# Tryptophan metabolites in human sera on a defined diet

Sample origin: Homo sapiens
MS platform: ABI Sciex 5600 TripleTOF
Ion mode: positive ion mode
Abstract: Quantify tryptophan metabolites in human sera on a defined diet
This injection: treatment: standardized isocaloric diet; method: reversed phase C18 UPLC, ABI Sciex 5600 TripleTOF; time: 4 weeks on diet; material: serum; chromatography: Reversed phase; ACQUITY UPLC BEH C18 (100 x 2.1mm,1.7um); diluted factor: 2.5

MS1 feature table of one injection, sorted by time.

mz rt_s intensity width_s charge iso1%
175.164 961 1.2e2 39 - -
397.372 961 1.1e2 18 - -
119.095 961 6.0e1 16 - -
221.212 961 5.8e1 28 - -
57.056 961 5.7e1 55 - -
90.514 961 5.4e1 28 - -
359.356 964 3.5e2 21 - -
493.441 964 2.5e2 9 - -
313.179 964 1.2e2 39 - -
431.396 964 1.2e2 41 - -
436.390 964 1.2e2 37 - -
257.200 964 1.1e2 14 - -
399.355 964 7.6e1 14 - -
179.160 964 7.4e1 32 - -
364.257 964 7.1e1 21 - -
341.342 966 4.7e2 14 - -
355.320 966 2.1e2 21 - -
293.314 966 8.6e1 14 - -
255.258 966 8.5e1 16 - -
51.013 966 5.9e1 32 - -
187.079 966 5.1e1 44 - -
412.347 966 4.7e1 23 - -
205.216 966 4.2e1 21 - -
449.411 968 3.4e2 44 1 48
463.398 968 1.9e2 18 - -
473.404 968 1.6e2 32 - -
392.385 968 1.4e2 83 - -
277.244 968 1.4e2 28 - -
219.196 968 1.3e2 41 - -
461.380 968 1.3e2 25 - -
261.158 968 1.3e2 18 - -
471.396 968 1.2e2 28 - -
396.370 968 1.1e2 32 - -
412.821 968 1.1e2 18 - -
321.275 968 1.1e2 11 - -
365.346 968 9.9e1 28 - -
447.432 968 9.3e1 16 - -
164.159 968 9.3e1 55 - -
251.153 968 6.3e1 37 - -
395.404 968 5.6e1 18 - -
403.816 968 5.4e1 18 - -
447.396 971 1.7e2 34 - -
429.310 971 1.5e2 12 - -
420.298 971 6.4e1 25 - -
351.217 971 5.9e1 21 - -
401.316 973 1.1e2 9 - -
212.222 973 9.4e1 25 - -
275.193 973 8.8e1 30 - -
223.117 973 7.0e1 28 - -
241.277 973 6.8e1 32 - -
213.133 973 5.4e1 28 - -
226.203 975 8.4e2 9 - -
255.224 975 7.4e2 14 - -
352.360 975 6.1e2 9 - -
124.097 975 3.9e2 69 - -
209.175 975 3.2e2 14 - -
224.223 975 2.5e2 25 - -
211.189 975 1.7e2 14 - -
193.177 975 1.6e2 9 - -
425.333 975 1.3e2 32 - -
301.177 975 9.2e1 21 - -
477.371 975 7.8e1 34 - -
475.362 975 7.8e1 14 - -
331.250 975 5.5e1 28 - -
271.145 975 5.0e1 18 - -
181.101 975 4.1e1 18 - -
374.342 978 3.6e2 18 - -
469.438 978 1.0e2 23 - -
395.319 978 1.0e2 37 - -
431.327 980 1.8e2 21 - -
126.972 980 1.0e2 64 - -
373.316 980 9.4e1 18 - -
143.971 980 8.2e1 32 - -
351.341 980 7.6e1 11 - -
295.183 980 7.6e1 23 - -
100.964 980 7.4e1 46 - -
92.044 980 7.4e1 23 - -
99.976 980 6.2e1 55 - -
262.281 980 5.9e1 16 - -
115.973 980 4.2e1 18 - -
84.051 980 3.9e1 23 - -
265.280 982 6.3e2 18 1 22
343.826 982 4.9e2 39 - -
299.290 982 2.3e2 16 - -
239.262 982 2.0e2 11 - -
383.336 982 1.1e2 44 - -
123.091 982 5.7e1 37 - -
158.976 982 5.2e1 28 - -
370.853 984 3.0e2 46 - -
313.271 984 2.4e2 14 - -
387.300 984 1.4e2 21 - -
213.206 984 8.8e1 11 - -
391.827 984 8.5e1 28 - -
297.276 984 7.7e1 21 - -
199.113 984 7.5e1 25 - -
171.154 984 7.2e1 21 - -
94.072 984 6.4e1 78 - -
234.117 984 5.8e1 28 - -
435.442 987 4.7e2 14 - -
375.331 987 2.5e2 14 - -
339.217 987 1.2e2 25 - -
379.358 987 9.1e1 18 - -
417.418 987 8.5e1 18 - -
405.886 987 5.1e1 18 - -
181.139 989 8.4e2 9 - -
268.292 989 6.7e2 14 - -
135.129 989 6.4e2 9 - -
334.308 989 5.8e2 14 - -
340.322 989 3.8e2 12 - -
153.141 989 2.4e2 9 - -
147.129 989 1.7e2 7 - -
387.297 989 1.6e2 16 - -
409.316 989 1.6e2 16 - -
400.316 989 1.5e2 39 - -
81.075 989 1.3e2 14 - -
367.378 989 1.1e2 48 - -
385.879 989 1.1e2 34 - -
285.305 989 8.1e1 14 - -
403.400 991 2.0e2 23 - -
430.366 991 1.5e2 18 - -
422.347 991 1.2e2 18 - -
466.411 991 1.2e2 32 - -
433.380 991 1.0e2 23 - -
301.181 991 9.0e1 21 - -
188.667 994 2.9e2 21 - -
123.109 994 1.4e2 69 - -
405.378 994 1.0e2 21 - -
136.073 994 1.0e2 11 - -
340.705 994 8.7e1 11 - -
417.334 994 8.0e1 16 - -
313.177 994 7.0e1 21 - -
342.219 994 6.9e1 16 - -
392.888 994 5.8e1 25 - -
370.352 996 7.2e2 23 - -
361.368 996 4.9e2 23 - -
336.817 996 4.4e2 21 - -
250.204 996 3.7e2 9 - -
444.387 996 3.2e2 16 - -
467.425 996 3.0e2 18 - -
357.340 996 3.0e2 39 2 38
482.458 996 2.9e2 16 - -
304.343 996 2.8e2 16 - -
311.289 996 2.8e2 21 - -
339.860 996 2.3e2 28 - -
240.257 996 2.3e2 18 - -
236.190 996 2.2e2 28 - -
338.299 996 2.1e2 18 - -
339.304 996 2.0e2 16 - -
296.290 996 1.8e2 11 - -
425.831 996 1.7e2 21 - -
406.382 996 1.7e2 18 - -
399.308 996 1.7e2 39 - -
396.293 996 1.3e2 18 - -
492.426 996 1.3e2 16 - -
283.207 996 1.3e2 14 - -
348.324 996 1.3e2 16 - -
336.162 996 1.2e2 16 - -
327.243 996 1.1e2 16 - -
343.232 996 1.0e2 14 - -
433.416 996 9.3e1 23 - -
308.327 996 7.9e1 16 - -
261.248 998 6.8e2 14 - -
226.202 998 3.8e2 9 - -
254.273 998 1.7e2 21 - -
198.204 998 1.6e2 23 - -
397.878 998 1.0e2 41 - -
341.561 998 6.5e1 14 - -
343.007 998 6.2e1 18 - -
303.337 1001 6.0e2 23 - -
469.441 1001 3.8e2 16 - -
341.339 1001 1.5e2 30 - -
433.341 1001 1.3e2 14 - -
357.185 1001 1.1e2 21 - -
212.222 1001 9.3e1 18 - -
399.354 1003 6.5e2 23 - -
499.383 1003 4.9e2 11 - -
427.294 1003 4.6e2 9 1 37
257.201 1003 4.5e2 9 - -
488.421 1003 3.6e2 14 - -
336.362 1003 2.3e2 11 - -
465.430 1003 2.3e2 14 - -
429.308 1003 1.7e2 12 - -
422.341 1003 1.1e2 14 - -
377.367 1003 1.1e2 18 - -
279.123 1003 8.0e1 18 - -
342.617 1003 7.8e1 9 - -
328.299 1005 2.6e2 28 2 62
226.241 1005 1.3e2 18 - -
435.320 1007 4.6e2 14 - -
329.808 1007 4.1e2 25 2 37
407.396 1007 2.3e2 16 - -
371.142 1007 2.0e2 41 - -
425.326 1007 1.4e2 46 - -
304.339 1007 1.4e2 23 - -
397.380 1007 1.3e2 16 - -
436.396 1007 1.1e2 18 - -
447.395 1012 2.9e2 18 - -
340.250 1012 2.0e2 9 - -
395.354 1012 1.3e2 18 - -
384.317 1012 1.1e2 25 - -
